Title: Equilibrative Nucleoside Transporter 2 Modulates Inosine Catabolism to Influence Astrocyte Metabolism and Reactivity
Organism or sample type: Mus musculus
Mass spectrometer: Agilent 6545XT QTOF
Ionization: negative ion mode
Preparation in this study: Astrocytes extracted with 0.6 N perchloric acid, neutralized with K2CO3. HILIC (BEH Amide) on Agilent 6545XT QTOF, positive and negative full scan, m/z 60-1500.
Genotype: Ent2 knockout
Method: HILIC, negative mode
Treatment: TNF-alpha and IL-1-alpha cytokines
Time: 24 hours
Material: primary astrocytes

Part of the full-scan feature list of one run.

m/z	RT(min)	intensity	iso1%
208.0	8.55	2.9e2	-
477.7	8.65	3.0e2	-
120.0	8.73	2.4e2	-
120.0	8.74	3.1e2	-
255.2	8.79	3.3e2	-
80.9	8.82	3.1e2	-
233.0	8.82	2.9e2	-
477.7	8.84	3.7e2	-
120.0	8.84	3.4e2	-
478.1	8.86	3.2e2	-
195.9	8.88	2.2e2	-
255.2	8.92	3.2e2	-
303.5	8.93	3.6e2	-
208.0	8.94	2.7e2	-
426.1	8.97	2.7e2	-
478.1	9.00	3.1e2	-
484.1	9.02	3.1e2	-
301.0	9.19	2.8e2	-
120.0	9.23	3.3e2	-
347.1	9.27	2.9e2	-
120.0	9.29	3.2e2	-
478.1	9.29	3.2e2	-
195.9	9.37	3.3e2	-
416.1	9.39	3.3e2	-
234.9	9.39	2.7e2	-
80.9	9.41	3.2e2	-
208.0	9.43	3.1e2	-
260.1	9.45	2.9e2	-
301.0	9.49	3.6e2	-
469.1	9.49	3.3e2	-
484.1	9.50	3.6e2	-
234.9	9.51	2.3e2	-
233.0	9.52	3.8e2	-
347.1	9.58	2.8e2	-
255.2	9.59	3.5e2	-
167.0	9.62	3.3e2	-
120.0	9.63	3.0e2	-
260.1	9.64	3.5e2	-
516.6	9.65	2.6e2	-
478.1	9.66	3.8e2	-
416.1	9.66	2.8e2	-
120.0	9.67	3.4e2	-
97.0	9.71	3.3e2	-
337.9	9.76	2.9e2	-
335.9	9.78	3.0e2	-
234.9	9.83	3.3e2	-
416.1	9.84	2.4e2	-
337.9	9.94	2.7e2	-
260.1	9.95	3.0e2	-
301.0	9.98	3.8e2	-
179.0	9.98	3.5e2	-
469.1	9.98	2.8e2	-
335.9	9.99	2.7e2	-
360.9	10.00	2.4e2	-
468.7	10.02	3.0e2	-
80.9	10.03	3.5e2	-
233.0	10.04	3.1e2	-
281.1	10.07	2.8e2	-
337.9	10.10	2.8e2	-
260.1	10.11	3.2e2	-
516.6	10.12	3.4e2	-
360.9	10.13	2.9e2	-
179.0	10.16	3.4e2	-
255.2	10.18	3.4e2	-
120.0	10.24	3.5e2	-
301.0	10.27	3.3e2	-
163.1	10.27	2.7e2	-
281.5	10.28	3.4e2	-
489.1	10.28	3.1e2	-
360.9	10.30	2.9e2	-
80.9	10.33	2.6e2	-
335.9	10.37	2.9e2	-
301.0	10.38	3.0e2	-
281.1	10.39	3.1e2	-
434.1	10.47	3.0e2	-
234.9	10.48	2.8e2	-
233.0	10.48	2.6e2	-
255.2	10.54	3.2e2	-
80.9	10.54	2.8e2	-
489.7	10.55	3.4e2	-
372.1	10.56	2.3e2	-
179.0	10.58	3.6e2	-
83.0	10.58	3.4e2	-
233.0	10.58	3.1e2	-
489.4	10.60	3.3e2	-
167.0	10.60	3.1e2	-
468.7	10.64	2.6e2	-
617.1	10.66	3.8e2	-
247.1	10.66	2.6e2	-
516.6	10.68	2.8e2	-
477.4	10.73	3.1e2	-
617.1	10.77	3.5e2	-
83.0	10.77	3.4e2	-
97.0	10.79	3.4e2	-
489.7	10.80	3.1e2	-
233.0	10.83	3.3e2	-
295.0	10.83	3.1e2	-
335.9	10.85	3.1e2	-
301.0	10.85	3.1e2	-
83.0	10.86	3.1e2	-
